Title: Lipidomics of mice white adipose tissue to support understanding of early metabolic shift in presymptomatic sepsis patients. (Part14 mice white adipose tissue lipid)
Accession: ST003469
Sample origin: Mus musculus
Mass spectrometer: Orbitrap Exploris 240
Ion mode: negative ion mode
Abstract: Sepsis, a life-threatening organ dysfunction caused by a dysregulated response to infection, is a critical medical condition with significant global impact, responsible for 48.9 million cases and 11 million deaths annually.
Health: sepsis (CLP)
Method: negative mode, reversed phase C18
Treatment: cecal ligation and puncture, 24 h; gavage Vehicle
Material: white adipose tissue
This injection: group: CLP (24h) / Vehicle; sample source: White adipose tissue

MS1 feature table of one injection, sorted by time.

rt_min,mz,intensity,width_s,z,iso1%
7.16,918.481,4.5e5,9,1,49
7.16,986.468,2.7e5,9,1,55
7.17,255.822,2.1e5,28,-,-
7.20,956.103,2.0e5,8,-,-
7.20,948.069,1.8e5,8,1,54
7.20,946.071,1.5e5,8,1,70
7.21,916.146,8.6e5,8,1,73
7.21,720.497,2.1e5,10,-,-
7.21,930.199,1.6e5,7,1,78
7.21,904.126,1.5e5,8,1,73
7.22,886.060,5.3e5,5,1,65
7.22,859.198,2.4e5,6,1,85
7.22,894.092,1.7e5,7,1,75
7.22,958.099,1.7e5,8,1,63
7.22,815.232,1.3e5,7,1,67
7.23,888.058,7.6e5,5,1,63
7.23,720.222,2.1e5,8,1,53
7.23,920.168,2.1e5,8,1,78
7.23,712.192,1.3e5,5,1,39
7.24,844.531,2.2e5,9,1,50
7.25,817.158,1.5e5,14,-,-
7.30,633.338,2.4e5,5,1,49
7.30,494.106,1.9e5,6,-,-
7.31,544.450,4.7e5,6,1,37
7.31,1021.522,2.5e5,8,1,60
7.31,893.155,2.5e5,13,-,-
7.31,504.135,2.2e5,9,-,-
7.31,643.367,1.5e5,7,1,42
7.31,818.158,1.4e5,11,1,83
7.32,622.466,9.6e5,5,1,38
7.32,571.469,4.7e5,6,1,40
7.32,861.550,3.3e5,11,1,63
7.33,953.536,9.5e5,8,1,58
7.33,1015.507,6.5e5,7,1,59
7.33,1083.494,2.8e5,8,1,71
7.33,1001.519,1.9e5,7,1,54
7.33,983.517,1.6e5,8,1,47
7.33,943.507,1.5e5,6,1,70
7.33,984.466,1.5e5,6,-,-
7.34,985.471,2.0e5,8,-,-
